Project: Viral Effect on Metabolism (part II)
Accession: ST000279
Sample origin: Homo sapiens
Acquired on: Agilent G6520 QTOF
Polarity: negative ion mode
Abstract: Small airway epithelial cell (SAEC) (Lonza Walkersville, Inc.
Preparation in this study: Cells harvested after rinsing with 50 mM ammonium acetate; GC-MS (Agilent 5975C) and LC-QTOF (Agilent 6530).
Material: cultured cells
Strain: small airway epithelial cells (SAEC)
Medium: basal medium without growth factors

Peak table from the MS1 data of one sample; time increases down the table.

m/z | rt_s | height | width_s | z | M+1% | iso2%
134.972 | 1530 | 2.1e3 | 235 | - | - | -
476.839 | 1532 | 1.5e3 | 108 | - | - | -
116.998 | 1533 | 1.3e3 | 41 | - | - | -
473.844 | 1533 | 1.3e3 | 156 | - | - | -
351.096 | 1534 | 9.8e2 | 52 | - | - | -
430.837 | 1537 | 1.2e3 | 36 | - | - | -
198.955 | 1540 | 1.5e3 | 20 | - | - | -
475.300 | 1541 | 1.2e3 | 39 | - | - | -
294.890 | 1543 | 2.5e3 | 122 | - | - | -
354.855 | 1543 | 1.2e3 | 67 | - | - | -
196.909 | 1544 | 1.5e3 | 7 | - | - | -
276.223 | 1544 | 1.2e3 | 97 | - | - | -
339.031 | 1544 | 1.1e3 | 50 | - | - | -
311.901 | 1545 | 1.5e3 | 86 | - | - | -
171.138 | 1545 | 1.2e3 | 69 | - | - | -
314.883 | 1548 | 1.1e3 | 15 | - | - | -
473.846 | 1549 | 1.0e3 | 18 | - | - | -
380.903 | 1550 | 1.3e3 | 70 | - | - | -
293.890 | 1551 | 2.7e3 | 200 | - | - | -
391.245 | 1551 | 1.1e3 | 118 | - | - | -
196.903 | 1553 | 1.6e3 | 10 | - | - | -
263.043 | 1553 | 1.4e3 | 9 | - | - | -
274.881 | 1554 | 2.9e3 | 223 | - | - | -
176.977 | 1555 | 1.1e3 | 27 | - | - | -
356.994 | 1557 | 2.3e3 | 66 | 1 | 35 | -
195.033 | 1558 | 1.3e3 | 33 | - | - | -
168.964 | 1559 | 1.7e3 | 61 | - | - | -
254.019 | 1562 | 1.3e3 | 9 | - | - | -
253.216 | 1563 | 3.0e3 | 5 | - | - | -
337.234 | 1563 | 2.4e3 | 8 | - | - | -
281.249 | 1563 | 2.2e3 | 6 | - | - | -
196.994 | 1563 | 2.1e3 | 84 | - | - | -
241.217 | 1563 | 1.9e3 | 14 | - | - | -
119.136 | 1563 | 1.6e3 | 19 | - | - | -
311.166 | 1563 | 1.2e3 | 12 | - | - | -
691.975 | 1563 | 1.1e3 | 33 | - | - | -
325.185 | 1563 | 1.1e3 | 5 | - | - | -
706.994 | 1563 | 9.8e2 | 326 | - | - | -
461.285 | 1564 | 1.1e3 | 6 | - | - | -
214.914 | 1565 | 2.4e3 | 162 | - | - | -
196.909 | 1565 | 1.7e3 | 23 | - | - | -
312.900 | 1565 | 1.6e3 | 202 | - | - | -
364.888 | 1565 | 1.5e3 | 119 | - | - | -
1062.018 | 1565 | 1.2e3 | 50 | - | - | -
198.956 | 1567 | 1.4e3 | 26 | - | - | -
286.046 | 1567 | 1.3e3 | 14 | - | - | -
370.868 | 1569 | 3.0e3 | 185 | - | - | -
448.985 | 1570 | 1.1e3 | 88 | - | - | -
500.838 | 1570 | 1.1e3 | 225 | - | - | -
306.075 | 1571 | 1.9e3 | 51 | - | - | -
249.023 | 1572 | 2.4e3 | 11 | - | - | -
196.904 | 1572 | 1.5e3 | 7 | - | - | -
254.958 | 1572 | 1.0e3 | 29 | - | - | -
430.833 | 1573 | 1.2e3 | 54 | - | - | -
176.975 | 1573 | 1.2e3 | 16 | - | - | -
473.842 | 1573 | 1.0e3 | 31 | - | - | -
339.034 | 1574 | 1.3e3 | 5 | - | - | -
234.048 | 1574 | 9.9e2 | 40 | - | - | -
311.901 | 1575 | 1.3e3 | 31 | - | - | -
461.292 | 1575 | 1.2e3 | 31 | - | - | -
116.998 | 1577 | 1.1e3 | 14 | - | - | -
249.026 | 1578 | 2.8e3 | 28 | - | - | -
371.867 | 1580 | 1.0e3 | 81 | - | - | -
415.869 | 1581 | 1.0e3 | 5 | - | - | -
270.934 | 1583 | 1.2e3 | 35 | - | - | -
270.881 | 1584 | 1.9e3 | 92 | - | - | -
260.919 | 1586 | 1.7e3 | 74 | - | - | -
318.887 | 1586 | 1.3e3 | 20 | - | - | -
198.959 | 1586 | 1.2e3 | 14 | - | - | -
196.904 | 1587 | 1.5e3 | 34 | - | - | -
263.038 | 1587 | 1.5e3 | 42 | - | - | -
448.267 | 1587 | 1.4e3 | 175 | - | - | -
216.918 | 1588 | 1.1e3 | 50 | - | - | -
249.028 | 1589 | 2.6e3 | 8 | - | - | -
297.029 | 1590 | 1.1e3 | 46 | - | - | -
178.985 | 1590 | 9.9e2 | 11 | - | - | -
137.936 | 1591 | 2.1e3 | 237 | - | - | -
780.028 | 1592 | 1.2e3 | 380 | - | - | -
781.472 | 1593 | 1.7e3 | 49 | - | - | -
235.180 | 1593 | 1.2e3 | 8 | - | - | -
365.233 | 1594 | 1.5e3 | 7 | - | - | -
592.330 | 1594 | 1.3e3 | 39 | - | - | -
130.992 | 1595 | 1.1e3 | 5 | - | - | -
390.964 | 1595 | 1.1e3 | 58 | - | - | -
931.517 | 1595 | 1.0e3 | 15 | 1 | 68 | -
132.997 | 1596 | 1.5e3 | 206 | - | - | -
929.545 | 1596 | 1.2e3 | 15 | 1 | 56 | -
262.074 | 1596 | 1.1e3 | 19 | - | - | -
263.040 | 1596 | 1.1e3 | 4 | - | - | -
253.214 | 1596 | 1.0e3 | 7 | - | - | -
270.879 | 1597 | 1.8e3 | 10 | - | - | -
307.013 | 1598 | 1.4e3 | 29 | - | - | -
301.235 | 1598 | 1.3e3 | 10 | - | - | -
499.272 | 1598 | 1.3e3 | 13 | - | - | -
345.013 | 1599 | 2.0e3 | 116 | - | - | -
312.987 | 1600 | 2.9e3 | 433 | - | - | -
462.279 | 1600 | 1.2e3 | 6 | - | - | -
315.248 | 1600 | 1.2e3 | 6 | - | - | -
291.215 | 1600 | 1.2e3 | 44 | - | - | -
485.266 | 1600 | 1.1e3 | 13 | - | - | -
